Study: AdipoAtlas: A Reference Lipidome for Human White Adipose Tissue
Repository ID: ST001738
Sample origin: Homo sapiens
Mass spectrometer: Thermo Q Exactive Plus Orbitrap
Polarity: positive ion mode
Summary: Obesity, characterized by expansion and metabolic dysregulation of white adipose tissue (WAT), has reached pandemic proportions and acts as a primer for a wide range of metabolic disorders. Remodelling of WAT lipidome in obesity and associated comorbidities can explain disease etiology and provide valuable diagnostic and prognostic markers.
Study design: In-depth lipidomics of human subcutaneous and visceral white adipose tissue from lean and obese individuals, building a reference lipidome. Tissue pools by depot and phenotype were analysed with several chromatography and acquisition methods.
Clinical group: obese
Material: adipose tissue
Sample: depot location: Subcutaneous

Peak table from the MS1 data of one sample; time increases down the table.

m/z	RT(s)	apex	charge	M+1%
422.294	736	7.1e5	-	-
338.137	736	6.7e5	1	24
337.511	736	6.2e5	-	-
114.092	736	1.4e6	-	-
447.383	736	8.7e5	1	46
303.304	736	8.2e5	1	24
338.546	736	6.1e5	-	-
338.354	737	3.3e6	-	-
433.331	737	6.3e5	-	-
338.361	737	7.7e5	-	-
377.300	737	6.6e5	-	-
102.092	739	2.4e6	1	10
338.356	739	1.7e6	-	-
339.339	740	9.5e5	-	-
409.331	740	5.9e5	-	-
141.000	741	4.3e6	-	-
159.011	741	1.5e6	-	-
102.092	742	2.6e6	-	-
101.079	742	7.0e5	-	-
423.347	743	5.9e6	1	27
445.329	743	6.1e5	1	36
223.096	744	8.2e5	-	-
146.980	744	4.8e6	-	-
338.332	744	6.1e5	-	-
312.326	745	3.6e6	1	24
492.402	746	9.8e5	1	30
470.420	746	8.0e5	1	37
103.956	748	1.4e6	-	-
565.404	749	8.5e5	1	47
214.095	749	1.3e6	-	-
159.011	750	1.4e6	-	-
445.367	751	3.6e6	1	28
485.360	751	2.8e6	1	34
149.023	751	1.8e6	-	-
102.092	751	2.9e6	-	-
442.425	751	1.0e6	-	-
464.407	751	8.0e5	1	32
141.000	753	4.1e6	-	-
102.092	754	3.6e6	-	-
214.084	756	1.2e6	-	-
164.921	758	8.4e5	-	-
165.091	758	7.8e5	1	14
976.650	759	1.8e6	1	73
463.378	759	1.5e6	-	-
220.934	759	1.1e6	-	-
981.606	759	9.4e5	1	64
997.579	759	8.9e5	1	64
223.096	759	8.3e5	-	-
429.373	759	6.3e5	1	35
469.365	759	5.8e5	1	28
141.000	760	3.9e6	-	-
214.095	760	9.9e5	-	-
480.405	761	7.7e5	1	31
125.986	761	1.1e6	-	-
226.951	762	2.7e6	-	-
220.934	762	1.1e6	1	5
149.023	762	1.6e6	-	-
158.964	762	6.8e5	-	-
141.000	763	4.2e6	-	-
159.011	764	1.4e6	-	-
214.084	764	1.4e6	-	-
214.085	764	1.3e6	-	-
199.189	766	1.8e6	1	8
184.073	766	6.1e5	-	-
103.956	769	1.3e6	-	-
214.095	770	1.0e6	1	12
184.073	771	1.1e6	-	-
159.011	771	1.5e6	-	-
685.468	772	6.0e5	1	45
829.547	772	5.7e6	-	-
102.092	772	3.6e6	-	-
184.073	772	1.5e6	1	6
737.481	772	1.2e6	-	-
114.092	772	1.2e6	-	-
830.550	774	1.5e6	-	-
844.518	774	9.2e5	1	42
103.956	775	1.2e6	-	-
223.096	775	8.1e5	-	-
226.951	775	1.4e6	-	-
214.084	776	1.2e6	-	-
141.000	776	4.0e6	-	-
184.073	777	8.9e5	-	-
419.352	777	1.4e6	1	36
226.951	779	2.0e6	-	-
159.011	779	1.3e6	-	-
114.092	780	1.2e6	-	-
226.951	781	2.0e6	-	-
223.096	781	9.0e5	-	-
141.000	782	4.3e6	-	-
102.092	782	2.1e6	-	-
160.023	782	7.6e5	-	-
149.023	783	1.7e6	-	-
214.095	783	1.3e6	-	-
114.092	783	1.2e6	-	-
673.528	783	6.1e5	-	-
125.986	784	9.7e5	-	-
102.092	786	2.3e6	-	-
159.030	787	8.8e5	-	-
223.096	787	8.5e5	-	-
114.092	787	1.4e6	-	-
